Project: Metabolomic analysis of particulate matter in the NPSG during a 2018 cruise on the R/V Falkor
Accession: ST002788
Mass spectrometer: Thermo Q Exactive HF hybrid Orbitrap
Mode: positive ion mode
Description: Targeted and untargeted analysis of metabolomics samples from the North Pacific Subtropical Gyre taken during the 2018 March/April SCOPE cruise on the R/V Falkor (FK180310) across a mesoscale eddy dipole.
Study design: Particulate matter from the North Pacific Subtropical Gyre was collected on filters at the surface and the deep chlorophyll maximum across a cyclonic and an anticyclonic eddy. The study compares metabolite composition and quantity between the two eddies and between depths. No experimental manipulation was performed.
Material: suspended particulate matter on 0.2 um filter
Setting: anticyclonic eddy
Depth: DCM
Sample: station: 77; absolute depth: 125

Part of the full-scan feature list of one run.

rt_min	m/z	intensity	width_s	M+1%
13.69	213.149	8.9e4	356	-
13.69	135.081	8.1e4	469	-
13.69	102.128	3.7e4	16	-
13.71	237.112	3.7e4	9	-
13.71	105.066	2.9e4	8	-
13.71	159.017	2.8e4	7	-
13.72	277.199	3.9e4	50	-
13.74	172.133	6.1e4	480	-
13.74	299.185	3.6e4	19	-
13.74	140.107	3.1e4	6	-
13.75	241.144	1.2e5	447	-
13.75	215.164	1.0e5	303	-
13.75	152.128	3.7e4	51	-
13.75	228.160	3.3e4	9	-
13.75	271.190	3.3e4	7	-
13.75	147.081	3.3e4	6	-
13.77	172.097	5.6e4	146	-
13.77	130.050	4.7e4	28	-
13.77	207.138	4.4e4	174	-
13.77	138.055	3.0e4	72	-
13.80	292.139	5.6e4	178	-
13.80	261.134	4.3e4	300	-
13.80	227.092	4.0e4	33	-
13.80	84.045	3.8e4	55	-
13.80	360.238	3.8e4	8	-
13.81	127.076	1.9e5	534	-
13.81	167.107	1.6e5	533	-
13.81	119.086	1.1e5	537	-
13.81	161.096	6.3e4	453	-
13.81	273.133	6.1e4	378	-
13.81	318.155	4.8e4	34	-
13.81	108.081	4.2e4	8	-
13.81	105.954	3.7e4	14	-
13.81	398.911	3.6e4	11	-
13.81	122.105	3.6e4	15	-
13.81	273.170	3.5e4	7	-
13.81	216.123	3.4e4	13	-
13.81	243.159	3.0e4	7	-
13.83	171.102	2.3e5	561	-
13.83	211.133	2.2e5	505	-
13.83	257.139	9.1e4	390	-
13.83	301.165	7.5e4	352	-
13.83	257.102	3.4e4	14	-
13.83	197.081	3.2e4	8	-
13.85	213.112	1.2e5	449	-
13.85	315.180	5.6e4	91	-
13.85	209.154	5.1e4	382	-
13.85	210.113	4.5e4	165	-
13.85	332.170	4.0e4	134	-
13.85	183.113	3.7e4	35	-
13.85	192.102	3.6e4	23	-
13.85	161.133	3.5e4	20	-
13.85	188.092	3.4e4	7	-
13.86	257.933	2.0e5	5	-
13.86	322.947	1.2e5	78	-
13.86	240.957	6.2e4	136	-
13.86	101.071	5.6e4	19	-
13.86	294.155	4.3e4	208	-
13.86	83.086	4.1e4	13	-
13.86	376.197	3.5e4	20	-
13.86	178.123	3.3e4	12	-
13.86	142.086	3.3e4	9	-
13.88	165.128	4.9e4	279	-
13.88	265.144	3.2e4	8	-
13.89	113.096	4.9e4	266	-
13.89	88.040	3.6e4	61	-
13.91	297.170	5.0e4	155	-
13.92	473.958	6.6e4	40	-
13.92	225.149	5.0e4	338	-
13.92	149.060	4.8e4	299	-
13.92	279.159	4.7e4	34	-
13.92	418.244	4.2e4	31	-
13.92	331.175	4.1e4	28	-
13.92	237.112	3.6e4	13	-
13.94	137.133	3.7e4	23	-
13.94	290.269	3.0e4	7	-
13.95	195.102	1.0e5	458	-
13.95	285.030	7.3e4	55	-
13.95	406.244	5.0e4	247	-
13.95	374.217	4.2e4	198	-
13.95	165.114	4.0e4	116	-
13.95	160.097	3.7e4	150	-
13.97	179.107	1.8e5	523	-
13.97	95.050	9.1e4	408	-
13.97	81.071	8.3e4	550	-
13.97	258.134	5.5e4	160	-
13.97	352.197	5.4e4	94	-
13.97	499.825	4.7e4	38	-
13.97	152.082	3.9e4	22	-
13.97	337.205	3.5e4	75	-
13.97	122.105	3.3e4	49	-
13.98	163.075	6.5e4	121	-
13.98	290.196	6.3e4	236	-
13.98	364.197	5.7e4	261	-
13.98	112.051	5.4e4	400	-
13.98	232.191	4.3e4	91	-
13.98	214.144	4.0e4	92	-
13.98	96.045	4.0e4	40	-
13.98	175.112	3.8e4	52	-
13.98	308.207	3.5e4	16	-
13.98	147.081	3.3e4	8	-
13.98	142.123	3.3e4	29	-
13.98	128.107	3.1e4	19	-
14.00	475.837	7.5e4	33	-
14.00	195.025	5.7e4	42	-
14.00	334.222	4.7e4	258	-
14.00	436.254	4.5e4	165	-
14.00	338.217	4.4e4	246	-
14.00	246.134	4.3e4	305	-
14.00	316.176	4.3e4	238	-
14.00	516.851	3.4e4	9	-
14.00	366.212	3.3e4	23	-
14.00	278.212	3.3e4	11	-
14.00	226.144	3.2e4	10	-
14.00	266.007	3.1e4	6	-
14.00	140.079	3.0e4	5	-
14.02	350.218	8.8e4	221	-
14.02	382.244	5.3e4	116	-
14.02	304.212	4.9e4	138	-
14.02	316.212	4.7e4	234	-
14.02	220.118	4.6e4	261	-
14.02	105.066	3.6e4	6	-
14.02	110.069	3.3e4	8	-
14.03	269.035	1.8e5	285	-
14.03	107.086	1.4e5	539	-
14.03	99.081	1.1e5	287	-
14.03	63.064	9.6e4	320	-
14.03	442.884	5.8e4	51	-
14.03	346.223	5.8e4	223	-
14.03	173.081	5.4e4	344	-
14.03	179.143	5.3e4	415	-
14.03	350.181	5.1e4	234	-
14.03	231.123	4.5e4	250	-
14.03	390.212	4.3e4	42	-
14.03	258.955	4.1e4	7	-
14.03	75.100	4.0e4	126	-
14.03	90.056	4.0e4	374	-
14.03	275.149	3.7e4	87	-
14.03	236.149	3.7e4	44	-
14.03	71.050	3.5e4	26	-
14.05	182.032	1.6e5	336	-
14.05	165.071	1.5e5	365	-
14.05	141.007	8.0e4	113	-
14.05	166.071	5.4e4	290	-
14.05	272.149	3.3e4	10	-
14.05	265.143	3.1e4	10	-
14.06	115.123	9.7e4	615	-
14.06	100.113	7.1e4	635	-
14.06	226.180	6.3e4	273	-
14.06	85.065	5.0e4	311	-
14.06	232.119	4.3e4	318	-
14.06	220.154	3.9e4	9	-
14.06	202.108	3.8e4	97	-
14.06	390.249	3.8e4	25	-
14.06	137.133	3.6e4	31	-
14.06	165.064	3.5e4	7	-
14.06	89.060	3.2e4	20	-
14.06	117.103	3.2e4	20	-
14.08	228.196	1.1e5	601	-
14.08	165.051	5.2e4	351	-
14.08	159.117	3.8e4	32	-
14.08	108.081	3.3e4	35	-
14.08	101.985	3.2e4	10	-
14.08	259.154	2.8e4	7	-
14.09	188.128	1.3e5	518	-
14.09	281.920	7.8e4	86	-
14.09	401.870	7.2e4	42	-
14.09	346.186	4.5e4	45	-
14.09	143.107	4.3e4	401	-
14.09	218.103	3.4e4	9	-
14.09	299.931	3.3e4	9	-
14.09	297.898	3.1e4	11	-
14.11	159.017	3.8e4	11	-
14.12	102.128	3.7e4	55	-
14.14	408.223	5.0e4	241	-
14.15	184.030	6.7e4	163	-
14.15	184.181	3.2e4	22	-
14.15	142.086	3.1e4	6	-
14.17	297.050	6.2e4	103	-
14.17	360.238	3.8e4	57	-
14.17	130.050	3.8e4	25	-
14.17	216.123	3.5e4	20	-
14.17	260.186	2.5e4	6	-
14.19	266.160	4.1e4	305	-
14.19	138.028	2.7e4	11	-
14.20	126.091	2.6e4	7	-
14.22	168.044	5.5e4	390	-
14.22	110.105	3.4e4	79	-
14.22	376.197	2.5e4	9	-
14.23	280.176	4.4e4	309	-
14.23	192.102	3.1e4	13	-
14.23	290.269	2.8e4	6	-
14.25	189.160	6.5e4	28	-
14.25	295.191	3.6e4	17	-
14.25	404.228	3.0e4	6	-
14.25	357.191	2.8e4	8	-
14.25	158.165	2.6e4	7	-
14.26	450.270	3.5e4	15	-
14.26	159.117	3.1e4	52	-
14.26	139.087	2.8e4	14	-
14.26	299.185	2.7e4	10	-
14.26	153.102	2.5e4	7	-
14.28	138.099	3.8e4	11	-
14.30	237.112	3.2e4	9	-
14.30	251.164	2.7e4	9	-
14.33	227.092	3.2e4	9	-
14.33	93.041	2.5e4	9	-
14.34	284.004	6.8e4	162	-
14.34	221.117	3.3e4	29	-
14.36	279.159	4.0e4	25	-
14.36	140.079	3.0e4	9	-
14.36	422.239	3.0e4	11	-
14.36	114.055	2.9e4	20	-
14.36	103.051	2.6e4	11	-
14.38	173.117	4.6e4	315	-
14.38	216.123	3.0e4	8	-
14.38	228.232	2.8e4	5	-
14.38	142.086	2.4e4	7	-
14.41	303.902	8.2e4	72	-
14.41	344.916	5.6e4	78	-
14.41	243.159	3.0e4	10	-
14.41	408.259	2.8e4	15	-
14.42	85.029	3.0e4	15	-
14.42	317.160	2.7e4	10	-
14.44	227.212	4.6e4	151	-
14.44	390.249	3.1e4	14	-
14.44	159.017	2.6e4	12	-
14.45	318.155	3.3e4	15	-
14.45	410.239	3.1e4	22	-
14.45	157.122	2.7e4	24	-
14.47	101.985	3.2e4	17	-
14.47	117.103	2.9e4	23	-
14.50	366.212	4.6e4	149	-
14.50	418.244	3.4e4	29	-
14.50	378.249	3.4e4	25	-
14.50	111.067	3.3e4	9	-
14.50	278.212	3.1e4	7	-
14.50	226.144	2.8e4	9	-
14.52	331.175	3.1e4	17	-
14.52	183.113	2.8e4	4	-
14.56	89.060	3.3e4	26	-
14.56	110.069	2.8e4	14	-
14.58	313.144	4.2e4	221	-
14.58	178.123	3.6e4	71	-
14.58	138.028	3.5e4	12	-
14.58	216.123	2.9e4	8	-
14.58	243.207	2.8e4	29	-
14.58	274.201	2.7e4	19	-
14.58	140.079	2.4e4	8	-
14.59	169.050	1.1e5	331	-
14.59	133.097	3.4e4	17	-
14.59	139.087	2.7e4	12	-
14.59	272.186	2.7e4	8	-
14.61	324.202	8.8e4	285	-
14.61	145.086	3.4e4	10	-
14.61	126.092	2.8e4	6	-
14.61	422.238	2.8e4	6	-
14.61	105.066	2.7e4	10	-
14.63	147.081	2.8e4	11	-
14.64	222.149	3.3e4	123	-
14.64	153.102	2.9e4	15	-
14.70	223.945	1.7e5	99	-
14.70	262.888	1.6e5	4	-
14.70	222.911	1.0e5	23	-
14.70	325.884	7.0e4	8	-
14.70	101.071	6.3e4	21	-
14.70	126.103	5.2e4	9	-
14.70	226.108	3.3e4	17	-
14.72	142.086	3.7e4	22	-
14.72	220.155	3.1e4	26	-
14.72	104.908	2.5e4	12	-
14.74	152.082	3.8e4	106	-
14.74	94.113	3.6e4	9	-
14.74	243.159	3.3e4	7	-
14.74	188.092	3.0e4	6	-
14.75	161.133	3.2e4	34	-
14.75	278.212	3.1e4	21	-
14.77	85.029	2.5e4	15	-
14.80	218.103	3.3e4	20	-
14.80	376.197	3.2e4	13	-
14.81	71.050	2.7e4	4	-
14.83	138.100	3.1e4	22	-
14.84	330.191	3.2e4	7	-
14.84	378.249	2.8e4	7	-
14.86	348.967	5.0e4	118	-
14.86	201.963	4.3e4	59	-
14.86	264.181	3.7e4	94	-
14.86	450.270	2.9e4	8	-
14.86	286.165	2.8e4	14	-
14.88	390.212	3.5e4	74	-
14.89	257.921	3.9e4	119	-
14.89	142.123	3.6e4	29	-
14.89	390.249	3.3e4	13	-
14.89	251.164	3.2e4	40	-
14.89	227.092	3.1e4	14	-
14.89	145.086	2.5e4	7	-
14.91	167.047	5.2e4	372	-
14.91	236.149	3.7e4	64	-
14.91	175.112	3.7e4	158	-
14.91	216.123	3.3e4	27	-
14.92	220.154	3.1e4	8	-
14.92	221.117	3.0e4	12	-
14.92	107.050	2.8e4	8	-
14.92	161.133	2.8e4	7	-
14.94	184.181	3.3e4	66	-
14.94	284.295	3.2e4	26	-
14.94	299.185	2.9e4	9	-
14.94	240.123	2.7e4	9	-
14.97	228.160	3.0e4	16	-
14.98	111.067	2.7e4	6	-
15.00	318.155	2.9e4	20	-
15.00	117.103	2.7e4	7	-
15.02	289.165	2.8e4	10	-
15.02	434.239	2.5e4	13	-
15.03	418.244	3.3e4	29	-
15.05	242.977	5.2e4	156	-
15.05	105.954	3.9e4	63	-
15.05	348.238	2.9e4	7	-
15.05	104.908	2.4e4	7	-
15.06	279.159	4.0e4	17	-
15.06	272.150	3.3e4	60	-
15.06	143.004	2.8e4	18	-
15.08	360.238	3.5e4	19	-
15.08	327.181	3.3e4	6	-
15.09	108.081	3.7e4	113	-
15.09	207.102	3.7e4	95	-
15.09	335.189	3.6e4	39	-
15.09	153.102	3.4e4	16	-
15.09	83.086	3.3e4	79	-
15.09	167.013	3.0e4	26	-
15.09	142.086	2.9e4	16	-
15.09	71.050	2.7e4	10	-
15.09	89.060	2.7e4	14	-
15.11	352.233	4.9e4	270	-
15.11	153.033	3.0e4	16	-
15.11	228.232	2.9e4	13	-
15.11	128.107	2.6e4	15	-
15.12	282.970	9.0e4	126	-
15.12	299.981	3.2e4	41	-
15.14	258.955	4.4e4	117	-
15.14	96.045	4.0e4	355	-
15.14	199.181	3.9e4	89	-
15.14	105.954	3.6e4	8	-
15.14	220.154	3.0e4	7	-
15.14	140.107	2.6e4	17	-
15.15	102.128	3.4e4	123	-
15.15	284.295	3.1e4	26	-
15.17	284.967	3.2e4	42	-
15.17	126.092	3.0e4	12	-
15.19	94.113	2.9e4	5	-
15.20	281.936	5.8e4	109	-
15.20	420.259	4.8e4	235	-
15.20	280.902	3.4e4	23	-
15.20	410.239	3.3e4	33	-
15.20	88.051	3.2e4	10	-
15.20	286.165	3.1e4	16	-
15.20	348.238	2.8e4	15	-
15.20	105.066	2.6e4	15	-
15.20	274.201	2.6e4	9	-
15.22	339.926	3.2e4	7	-
15.22	221.117	2.8e4	7	-
15.23	378.249	2.8e4	17	-
15.23	295.191	2.6e4	6	-
15.23	138.028	2.6e4	23	-
15.25	337.205	2.9e4	27	-
15.25	159.017	2.8e4	19	-
15.25	422.239	2.8e4	20	-
15.25	122.105	2.6e4	9	-
15.26	227.091	3.1e4	12	-
15.26	283.971	3.0e4	20	-
15.26	158.165	2.8e4	9	-
15.26	218.103	2.8e4	13	-
15.28	165.064	3.1e4	23	-
15.29	289.165	2.6e4	6	-
15.31	154.123	3.3e4	29	-
15.33	241.943	5.8e4	125	-
15.33	202.108	3.4e4	103	-
15.33	336.326	3.2e4	31	-
15.33	137.133	3.0e4	46	-
15.33	89.060	2.8e4	22	-
15.34	233.915	7.5e4	345	-
15.36	298.947	3.4e4	69	-
15.36	253.180	3.4e4	111	-
15.36	418.244	3.0e4	7	-
15.36	140.079	2.7e4	14	-
15.36	228.160	2.7e4	19	-
15.36	183.113	2.4e4	7	-
15.37	240.909	3.9e4	121	-
15.37	313.165	3.7e4	17	-
15.37	126.103	3.6e4	83	-
15.37	188.092	2.9e4	16	-
15.37	318.155	2.8e4	17	-
15.37	104.908	2.7e4	18	-
15.39	178.123	2.9e4	18	-
15.39	153.033	2.9e4	53	-
15.40	84.045	2.4e4	7	-
15.45	100.040	2.3e4	6	-
15.47	140.997	3.0e4	6	-
15.47	126.092	2.8e4	20	-
15.47	410.239	2.5e4	5	-
